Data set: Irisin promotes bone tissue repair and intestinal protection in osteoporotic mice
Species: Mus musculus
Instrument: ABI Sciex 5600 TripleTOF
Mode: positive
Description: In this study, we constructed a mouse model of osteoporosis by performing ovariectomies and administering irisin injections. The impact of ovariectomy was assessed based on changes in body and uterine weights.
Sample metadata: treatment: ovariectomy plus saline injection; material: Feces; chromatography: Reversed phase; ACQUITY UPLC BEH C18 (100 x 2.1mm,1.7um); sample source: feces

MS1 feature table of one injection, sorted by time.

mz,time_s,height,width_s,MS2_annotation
195.1381,172,1.2e7,6,C12H19O2+
135.1170,173,1.7e7,6,
213.1487,173,1.3e7,5,
265.1549,174,1.2e7,5,
192.0656,175,1.3e8,8,C10H10NO3+
146.0601,175,5.0e7,6,C9H8NO+
174.0552,175,1.4e7,6,
174.1126,179,1.2e7,9,C8H16NO3+
225.1124,180,1.3e7,5,
211.1332,181,1.5e7,6,
245.1864,184,2.0e7,8,C12H25N2O3+
309.2064,184,1.1e7,7,
235.1080,186,1.2e7,5,
146.0601,189,5.8e7,4,
267.1593,189,3.3e7,4,C15H23O4+
203.1433,189,3.0e7,4,C14H19O+
249.1487,189,1.9e7,4,
159.1169,189,1.3e7,4,
221.1538,189,1.3e7,6,
119.0857,189,1.2e7,6,
115.0756,189,1.1e7,5,
279.1706,189,1.3e7,9,C15H23N2O3+
134.0601,190,2.2e7,6,
195.0655,194,3.5e7,5,
177.0548,194,1.9e7,5,
395.2911,196,1.1e7,12,C22H39N2O4+
374.2441,197,1.4e7,4,C21H32N3O3+
468.3074,199,1.1e7,11,C24H42N3O6+
218.2117,204,5.6e7,5,C12H28NO2+
229.1436,205,2.2e7,5,
211.1329,205,1.1e7,5,C12H19O3+
313.1073,206,3.4e7,8,
243.0878,206,1.4e7,5,lumichrome; C12H10N4O2 [M+H]+
219.1745,207,2.6e7,5,C15H23O+
365.2803,207,2.0e7,4,
147.1128,207,1.6e7,4,
148.0756,207,3.1e7,3,C9H10NO+
148.0757,210,6.1e7,4,C9H10NO+
374.2441,212,3.9e7,4,C21H32N3O3+
146.0601,213,2.0e7,6,C9H8NO+
319.1653,213,1.7e7,9,C17H23N2O4+
593.3336,214,2.8e7,4,
406.2954,214,1.1e7,5,
591.3172,215,1.8e7,5,
237.1849,215,1.1e7,5,
450.2966,217,1.0e7,6,C24H40N3O5+
452.3123,220,2.0e7,8,C24H42N3O5+
228.1232,220,1.4e7,6,C11H18NO4+
321.1810,220,1.2e7,4,C17H25N2O4+
162.0914,222,1.5e7,6,C10H12NO+
183.0782,224,1.2e7,5,
202.1439,225,1.2e7,8,C10H20NO3+
371.2583,232,1.1e7,6,C24H35O3+
393.2751,236,1.8e7,4,
401.3375,236,1.4e7,5,C22H45N2O4+
188.2010,238,6.5e7,4,C11H26NO+
242.1386,240,1.2e7,6,C12H20NO4+
377.2799,242,3.1e7,4,
98.5124,243,1.7e7,77,
220.2059,243,1.3e7,5,C15H26N+
246.2428,244,2.1e8,4,C14H32NO2+
345.2424,245,1.4e7,5,
202.2165,245,1.2e7,5,
306.2425,246,1.3e7,4,C19H32NO2+
541.3480,247,4.3e7,7,
407.2790,249,3.6e7,4,
395.2904,251,1.1e8,5,
347.2427,252,3.9e7,4,
311.2218,252,3.7e7,4,
399.3218,252,2.0e7,4,C22H43N2O4+
329.2321,252,1.9e7,4,
293.2109,252,1.6e7,6,
110.0202,254,2.1e7,60,
379.2952,256,4.4e8,5,C22H39N2O3+
383.3266,257,6.2e7,4,C22H43N2O3+
333.2635,258,1.8e7,4,
359.3267,258,1.5e7,4,C20H43N2O3+
361.2848,259,1.9e7,6,
250.1120,263,1.3e7,5,
473.3260,264,1.4e7,5,C29H45O5+
455.3154,265,1.1e7,5,
249.1847,265,2.0e7,5,
267.1952,265,1.4e7,5,C16H27O3+
373.2731,269,1.7e9,6,
355.2626,269,6.9e8,5,
391.2838,269,2.8e8,6,
817.5804,269,8.1e7,5,
337.2523,269,4.1e7,5,
343.2627,269,1.6e7,5,
159.1166,269,1.3e7,6,
185.1534,270,1.5e7,6,
167.1429,270,1.2e7,6,C11H19O+
381.3108,271,9.9e7,5,
385.3420,271,4.8e7,5,C22H45N2O3+
333.2632,274,3.0e7,10,
297.2420,274,2.4e7,12,
279.2316,274,1.3e7,11,C18H31O2+
315.2528,275,1.6e7,9,
489.3206,275,1.1e7,6,C29H45O6+
334.2741,275,4.2e7,4,
